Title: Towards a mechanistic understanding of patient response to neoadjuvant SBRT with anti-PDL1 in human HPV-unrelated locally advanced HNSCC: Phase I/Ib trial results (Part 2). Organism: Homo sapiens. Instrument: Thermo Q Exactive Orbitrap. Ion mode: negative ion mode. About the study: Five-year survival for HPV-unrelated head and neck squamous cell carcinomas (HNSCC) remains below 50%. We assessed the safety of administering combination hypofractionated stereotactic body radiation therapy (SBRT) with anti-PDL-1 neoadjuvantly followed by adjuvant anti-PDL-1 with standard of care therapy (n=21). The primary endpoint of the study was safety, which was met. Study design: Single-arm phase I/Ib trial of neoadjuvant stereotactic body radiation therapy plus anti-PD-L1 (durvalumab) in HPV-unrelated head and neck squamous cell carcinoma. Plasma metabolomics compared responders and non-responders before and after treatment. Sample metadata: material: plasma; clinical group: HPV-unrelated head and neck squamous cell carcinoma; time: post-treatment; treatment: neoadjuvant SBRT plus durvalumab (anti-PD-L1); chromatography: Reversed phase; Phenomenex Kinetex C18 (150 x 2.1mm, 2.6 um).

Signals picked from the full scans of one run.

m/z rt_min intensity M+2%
190.888 1.33 6.6e3 -
108.027 1.33 6.3e3 -
325.818 1.33 6.0e3 -
125.054 1.33 5.7e3 -
138.889 1.33 5.6e3 -
206.871 1.33 5.6e3 -
110.969 1.33 5.1e3 -
217.072 1.33 5.0e3 -
83.049 1.34 1.5e5 -
271.080 1.34 9.8e4 -
145.049 1.34 5.3e4 -
333.050 1.34 2.3e4 -
232.059 1.34 2.3e4 -
167.031 1.34 2.2e4 -
261.051 1.34 1.8e4 -
81.033 1.34 1.4e4 -
217.108 1.34 1.2e4 -
225.074 1.34 1.0e4 -
190.050 1.34 9.7e3 -
153.867 1.34 8.9e3 -
154.025 1.34 7.8e3 -
232.921 1.34 7.1e3 -
137.054 1.34 7.0e3 -
201.076 1.34 7.0e3 -
232.914 1.34 6.4e3 -
238.870 1.34 6.1e3 -
203.936 1.34 6.0e3 -
130.050 1.34 5.8e3 -
142.040 1.34 5.5e3 -
285.942 1.34 5.2e3 -
234.975 1.34 5.1e3 -
154.927 1.34 5.0e3 -
93.019 1.34 5.0e3 -
126.944 1.34 4.9e3 -
147.044 1.34 1.7e4 -
172.940 1.34 6.9e3 -
303.017 1.34 6.4e3 -
259.050 1.34 6.1e3 -
239.069 1.34 5.6e3 -
115.014 1.35 2.5e4 -
287.045 1.35 2.1e4 -
92.928 1.35 7.6e3 -
306.015 1.35 6.9e3 -
94.040 1.35 6.0e3 -
160.841 1.35 5.5e3 -
239.077 1.35 4.3e3 -
259.013 1.36 4.5e3 -
131.035 1.37 1.4e4 -
124.998 1.37 8.1e3 -
134.060 1.38 7.4e3 -
145.014 1.38 6.4e3 -
178.050 1.39 9.1e4 -
118.013 1.39 5.9e3 -
99.007 1.40 1.6e4 -
207.077 1.40 6.7e3 -
146.996 1.40 5.5e3 -
86.006 1.40 5.3e3 -
96.027 1.42 6.7e3 -
146.071 1.42 5.3e3 -
100.924 1.42 5.1e3 -
290.945 1.44 5.5e3 -
91.029 1.44 1.5e5 -
183.926 1.44 4.5e4 -
76.987 1.44 4.3e4 -
90.018 1.44 3.3e4 -
118.925 1.44 2.6e4 -
83.032 1.44 1.1e4 -
102.947 1.44 9.1e3 -
254.016 1.44 8.2e3 -
112.050 1.44 7.2e3 -
130.013 1.44 7.1e3 -
161.947 1.44 7.0e3 -
130.050 1.44 7.0e3 -
159.040 1.44 7.0e3 -
105.959 1.44 6.5e3 -
180.040 1.44 6.5e3 -
207.931 1.44 6.2e3 -
138.889 1.44 5.9e3 -
116.070 1.44 5.7e3 -
87.027 1.44 5.7e3 -
205.072 1.44 5.6e3 -
108.027 1.44 5.4e3 -
161.937 1.44 4.9e3 -
201.112 1.45 4.4e4 -
181.991 1.45 2.9e4 -
255.822 1.45 2.4e4 -
180.859 1.45 8.4e3 -
182.045 1.45 8.2e3 -
162.838 1.45 7.9e3 -
290.775 1.45 7.8e3 -
307.958 1.45 7.7e3 -
191.056 1.45 7.3e3 -
323.884 1.45 7.0e3 -
210.958 1.45 6.3e3 -
142.995 1.45 5.5e3 -
240.870 1.46 7.5e3 -
222.976 1.46 5.0e3 -
131.035 1.49 1.2e4 -
162.019 1.49 6.1e3 -
98.011 1.49 6.7e3 -
